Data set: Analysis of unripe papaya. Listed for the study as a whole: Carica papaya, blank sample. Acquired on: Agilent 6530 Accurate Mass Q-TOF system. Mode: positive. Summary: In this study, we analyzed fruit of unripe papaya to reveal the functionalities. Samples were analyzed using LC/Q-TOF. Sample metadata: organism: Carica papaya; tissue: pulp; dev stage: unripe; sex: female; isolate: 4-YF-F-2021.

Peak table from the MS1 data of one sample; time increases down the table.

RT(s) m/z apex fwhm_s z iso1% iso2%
715 140.954 1.4e3 1 - - -
716 232.981 1.8e3 4 - - -
717 116.053 1.3e3 14 - - -
717 168.050 3.9e3 8 - - -
717 149.954 3.2e3 5 - - -
718 223.989 1.3e3 8 - - -
719 232.978 1.7e3 5 - - -
719 176.930 1.3e3 14 - - -
719 182.980 1.8e3 8 - - -
720 223.988 1.3e3 4 - - -
721 129.021 1.3e3 5 - - -
722 153.949 1.6e3 14 - - -
722 125.986 4.0e3 133 - - -
722 151.949 2.2e3 12 - - -
723 175.976 1.3e3 17 - - -
723 182.980 1.9e3 3 - - -
723 128.952 1.5e3 4 - - -
725 149.044 2.4e3 43 - - -
725 151.951 1.7e3 3 - - -
725 153.033 1.3e3 3 - - -
725 232.982 1.7e3 6 - - -
726 152.036 1.4e3 6 - - -
726 223.988 1.3e3 7 - - -
726 158.000 1.9e3 3 - - -
726 152.039 1.4e3 4 - - -
726 129.023 1.3e3 4 - - -
727 151.948 2.0e3 5 - - -
727 140.952 1.4e3 2 - - -
728 122.964 1.7e3 41 - - -
730 149.952 3.7e3 110 - - -
730 128.025 1.5e3 32 - - -
731 158.001 1.8e3 11 - - -
731 153.949 1.6e3 6 - - -
731 129.021 1.3e3 6 - - -
733 182.978 1.8e3 4 - - -
734 152.034 1.5e3 5 - - -
734 151.950 2.1e3 27 - - -
735 116.052 1.4e3 12 - - -
735 129.024 1.3e3 6 - - -
735 122.963 1.7e3 5 - - -
736 153.030 1.3e3 2 - - -
738 223.988 1.5e3 7 - - -
738 152.039 1.4e3 8 - - -
740 149.044 2.3e3 12 - - -
740 116.053 1.5e3 17 - - -
741 143.001 3.0e3 7 - - -
741 153.949 1.4e3 20 - - -
741 232.979 1.8e3 12 - - -
742 133.068 1.8e3 43 - - -
742 130.966 1.6e3 6 - - -
742 185.064 1.3e3 18 - - -
743 128.951 1.8e3 3 - - -
744 223.987 1.5e3 4 - - -
744 232.980 1.9e3 8 - - -
745 158.001 2.0e3 14 - - -
746 133.066 1.5e3 2 - - -
746 130.965 1.7e3 18 - - -
747 128.025 1.6e3 3 - - -
747 152.037 1.3e3 8 - - -
749 143.001 2.9e3 30 - - -
749 182.980 1.9e3 6 - - -
749 223.988 1.3e3 5 - - -
751 232.978 1.6e3 2 - - -
752 128.024 1.7e3 2 - - -
753 175.976 1.4e3 12 - - -
753 153.033 1.7e3 12 - - -
754 168.050 3.7e3 43 - - -
755 232.983 1.6e3 4 - - -
757 128.027 1.3e3 6 - - -
757 182.979 1.6e3 5 - - -
757 128.952 1.3e3 19 - - -
758 140.956 1.4e3 2 - - -
758 158.002 1.7e3 7 - - -
758 232.982 1.4e3 2 - - -
761 149.045 2.4e3 28 - - -
761 151.950 2.0e3 11 - - -
761 116.054 1.3e3 19 - - -
761 232.980 1.9e3 6 - - -
762 153.950 1.3e3 26 - - -
764 130.966 1.5e3 7 - - -
764 223.989 1.4e3 11 - - -
765 140.955 1.7e3 10 - - -
765 152.037 1.4e3 13 - - -
766 129.022 1.6e3 15 - - -
767 142.999 2.7e3 3 - - -
767 128.025 1.3e3 21 - - -
767 182.975 1.4e3 2 - - -
767 175.975 1.3e3 3 - - -
768 384.250 2.7e3 4 - - -
768 182.979 1.6e3 3 - - -
769 122.964 2.0e3 51 - - -
769 152.036 1.5e3 7 - - -
771 151.949 2.0e3 46 - - -
771 384.248 3.9e3 10 - - -
771 168.050 3.5e3 55 - - -
774 232.979 1.6e3 6 - - -
774 140.955 1.4e3 12 - - -
776 158.002 1.7e3 6 - - -
779 367.150 2.5e3 28 - - -
779 182.976 1.7e3 8 - - -
